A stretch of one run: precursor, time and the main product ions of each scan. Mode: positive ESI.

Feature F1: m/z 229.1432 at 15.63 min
strong (>30%): 100.0601
medium (5-30%): 54.9480 68.9970 83.0240 108.0180 114.1460 115.0141 159.0181 173.0370 211.2070
weak (<5%): 57.0410 67.0291 81.0321 88.0250 95.0471 97.0431 105.0380 109.0160 145.0710 151.0211 183.1100 187.1080

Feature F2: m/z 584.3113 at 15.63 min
strong (>30%): 104.0340 525.1960
medium (5-30%): 84.9420 86.0910 89.0290 119.0290 133.0550 383.9451 476.8880 513.4930
weak (<5%): 72.9641 97.0400 101.0230 123.1191 177.0870 184.2281 202.0741 459.2631 477.4471 485.4630 497.8340 530.4921

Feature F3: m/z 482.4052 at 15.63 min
strong (>30%): 56.9631 71.0551 85.0551 89.0210 104.1151 133.1111 177.0580 184.0710 283.1620 465.3630
medium (5-30%): 86.0740 97.1140 117.0840 195.1050 239.0820 315.3181 422.2801 464.3120
weak (<5%): 69.0110 125.1050 271.1620 301.1310

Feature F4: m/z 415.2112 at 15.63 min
strong (>30%): 119.0480 120.0950
weak (<5%): 123.1291 133.0600 135.0891 216.1460

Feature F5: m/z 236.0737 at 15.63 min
strong (>30%): 95.0201 141.0280 219.0370
medium (5-30%): 55.9450 56.9621 58.0420 59.0551 77.0500 104.1140 104.9300 133.0520 179.1091 180.1160 218.2520
weak (<5%): 81.0641 96.0810 101.0160 101.9860 135.0341 157.1851 162.0141 171.1180

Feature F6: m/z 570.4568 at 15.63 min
strong (>30%): 104.1171 184.0681
medium (5-30%): 86.0871 89.0881 133.0831 185.0750 553.4551
weak (<5%): 70.9850 85.0930 87.0660 125.0521 134.0580 177.1120 512.3350 554.4320

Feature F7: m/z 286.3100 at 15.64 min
strong (>30%): 56.9950 83.1031 268.3190
medium (5-30%): 54.9600 70.9810 76.0540 80.9810 95.0710 97.0880 109.1050 111.0100 125.1000 153.0020 153.9370 155.0910 170.9780 172.0110 201.0261 219.1420 238.1331 244.1680
weak (<5%): 123.0870

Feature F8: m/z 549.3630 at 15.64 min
strong (>30%): 184.0500 185.1091 186.0670 531.4410
medium (5-30%): 86.0490 106.1040 119.0540 187.0370
weak (<5%): 59.9960 87.0591 107.0790 120.0350 125.0051

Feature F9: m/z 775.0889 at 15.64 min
strong (>30%): 121.0390 195.0110 197.0340 217.0661
medium (5-30%): 98.9690 100.9741 147.0380 148.8990 202.0880 215.0210 226.0350 240.2120 255.0691 383.8741 441.1081 467.7350 509.8640 541.8620 578.0690 677.0430 715.0560 757.6201

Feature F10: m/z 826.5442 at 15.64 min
strong (>30%): 168.9610 697.4180
medium (5-30%): 87.0360 89.0340 103.9980 121.0831 124.8741 133.1170 184.0970 213.0230 247.1770 256.9900 273.1471 291.1811 301.0750 313.3030 389.2770 459.2731 476.9201 509.2470 518.2141 571.3500

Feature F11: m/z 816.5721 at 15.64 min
strong (>30%): 146.9601 314.2330 459.1740 460.2361 518.3130 519.2551
medium (5-30%): 103.9981 109.1180 121.0701 155.0910 184.0781 186.2341 300.9320 303.2261 415.2421 477.2640 518.7390 529.3540 559.9240 729.8210 757.3781 799.5450

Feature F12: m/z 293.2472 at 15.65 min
strong (>30%): 101.0640 123.0031
medium (5-30%): 56.9720 71.0291 81.0490 83.0391 95.0710 97.0740 107.0520 109.1240 121.0350 135.1211 137.1421 148.9740 176.9910 193.1631 197.0980 217.2381 233.0120 237.1310 257.1700 275.2621

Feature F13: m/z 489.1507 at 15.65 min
strong (>30%): 105.0150 122.9660 412.1340 431.3280
medium (5-30%): 73.9650 99.0210 102.1040 104.0650 119.1581 124.0400 181.9831 265.1031 320.0741 369.2520 394.1971 401.8140 402.1411 411.0940 416.2610 417.0421 472.2690 473.3270

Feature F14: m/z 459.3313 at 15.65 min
strong (>30%): 146.9180 158.9690 314.3160 382.3351
medium (5-30%): 56.9820 71.0041 83.0581 95.1060 119.1090 123.1000 147.8490 149.0421 160.0450 216.0650 225.0150 239.0810 240.0930 246.2080 300.1590 313.3290 381.3040
weak (<5%): 166.9780

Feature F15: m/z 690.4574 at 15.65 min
strong (>30%): 184.0630 543.3450
medium (5-30%): 101.9980 111.0291 123.1350 133.0810 187.1470 194.1031 201.0870 215.1371 221.0891 259.3100 267.1100 313.0930 323.2931 367.0230 395.3430 401.1180 415.2630 599.1691 599.6251 617.9200

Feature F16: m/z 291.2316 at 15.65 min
strong (>30%): 56.9281 68.9860 80.9820 85.0580 95.1010 107.0310 109.1241 121.1230 123.0890 135.0590 149.1110 163.0330 175.1581 199.1770 231.2160 245.1560 249.0851 255.2240 273.3080
medium (5-30%): 71.0680 137.1520 147.0620

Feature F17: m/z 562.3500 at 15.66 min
strong (>30%): 119.0800 133.0311 146.9810 503.2170
medium (5-30%): 71.0780 86.0860 89.0430 120.9741 134.1361 165.0921 184.1260 210.0541 215.0781 261.2740 262.2520 305.2951 307.3230 357.2370 404.1520 405.2780 426.2360 545.4600

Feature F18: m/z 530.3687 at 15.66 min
strong (>30%): 184.0311 471.2990 530.3750
medium (5-30%): 86.1031 105.1320 117.0680 185.0350 291.2151 512.4061
weak (<5%): 71.0441 72.9611 87.0610 89.0790 121.0560 133.0841 147.0700 165.0630 209.0741 347.3311 359.3150 369.2480 389.2780

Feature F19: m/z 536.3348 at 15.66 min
strong (>30%): 299.0540
medium (5-30%): 104.0800 148.9790 167.0580 184.0300 221.1740 223.1300 239.1180 281.0211 298.3320 345.0660 358.9130 359.2710 415.0610 477.2341 503.0851
weak (<5%): 73.0841 86.0560 164.9231 283.0640 299.7400 391.9361

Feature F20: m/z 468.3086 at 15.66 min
strong (>30%): 89.0630 133.0600 177.1241 283.1451
medium (5-30%): 195.1310 239.1301
weak (<5%): 56.9720 71.0460 87.0790 151.0990 184.0990 283.7191 451.3900

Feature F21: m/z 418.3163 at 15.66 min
strong (>30%): 97.1210 120.0561 263.1851 271.2650 340.2970 341.3281 383.2961
medium (5-30%): 69.0640 80.9760 83.0420 85.1171 95.0390 109.1181 119.1300 121.0520 142.0630 151.0930 179.1260 187.0170 248.2870 265.2150 266.2460

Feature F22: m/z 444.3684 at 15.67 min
strong (>30%): 203.1030
medium (5-30%): 57.0220 71.0760 121.0971 139.1131 185.1241
weak (<5%): 315.2440

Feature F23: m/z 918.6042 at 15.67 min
strong (>30%): 146.9400 459.2031 518.3320
medium (5-30%): 110.9440 113.0050 124.8550 145.8760 184.1981 185.1360 195.1441 286.1860 313.3751 383.1950 483.2300 509.2160 519.0671 521.4221 599.1910 699.2730 827.1541 840.4590 857.3280

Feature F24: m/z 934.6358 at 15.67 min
strong (>30%): 313.2310 459.3151 518.2920
medium (5-30%): 80.9660 86.0870 104.0530 146.9930 184.1231 460.2621 519.2610 520.2521
weak (<5%): 100.9640 185.8530 226.9930 235.0961 485.7530 567.0161 575.0760 672.3260 692.4841 835.0931 846.6850

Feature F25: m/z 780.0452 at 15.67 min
strong (>30%): 184.1461
medium (5-30%): 80.9230 293.2550 329.1830 372.8220 390.2580 404.0070 433.7070 449.7750 459.2640 481.3410 487.1820 518.4240 539.9800 566.9500 583.1801 595.5130 606.0820 651.2990 693.5280 724.3660 756.9300

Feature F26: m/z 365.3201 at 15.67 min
strong (>30%): 56.9550 69.0671 81.0310 83.0350 95.0950 107.0910 109.0540 121.0750 123.1590 149.0590 161.0410 197.1010 253.0801 309.1801 347.3100
medium (5-30%): 71.0640 93.0841 97.0970 133.1521 213.1910 305.3210 329.3170

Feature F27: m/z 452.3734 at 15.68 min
strong (>30%): 84.9790 89.0171
medium (5-30%): 57.0031 60.0260 69.0170 71.0210 83.0660 97.0910 109.1490 111.1340 133.0920 177.1671 184.1061 239.1700 311.2340 352.3460 434.2870
weak (<5%): 90.1200 102.9510 123.0751 175.0330 283.1740

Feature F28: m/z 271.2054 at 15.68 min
strong (>30%): 57.0080 69.0310 71.0271 81.0481 83.0030 93.0620 94.9790 97.0830 109.0580 121.0001 123.0480 142.0870 145.0441 147.0540 158.9790 163.1500 187.0971 215.2021 225.2520 228.9821 253.1221
medium (5-30%): 135.0430

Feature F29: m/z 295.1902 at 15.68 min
strong (>30%): 224.9830
medium (5-30%): 56.9650 73.0100 91.0390 95.0770 221.0860 227.0110
weak (<5%): 54.9190 59.0631 68.9660 83.0861 84.9681 97.1010 109.0510 111.0780 123.1320 133.0900 137.0271 193.2140 239.0560 253.1041 277.2020

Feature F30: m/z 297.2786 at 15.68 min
strong (>30%): 54.9370 56.9901 69.0950 71.1031 81.0661 82.9991 91.0841 95.0760 97.1041 109.1310 121.1530 132.9700 225.0980 227.0201 241.0980 281.0521 282.9950
medium (5-30%): 73.0031 85.1100 111.1040 226.1030 279.1960

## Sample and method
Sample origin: Homo sapiens
Instrument: Orbitrap Eclipse
Preparation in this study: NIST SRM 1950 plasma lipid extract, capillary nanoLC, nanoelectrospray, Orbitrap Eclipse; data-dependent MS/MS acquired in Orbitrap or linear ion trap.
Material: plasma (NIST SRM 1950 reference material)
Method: MS/MS in quadrupole linear ion trap
Project: Maximizing MS/MS Acquisition for Lipidomics Using Capillary Separation and Orbitrap Tribrid Mass Spectrometer
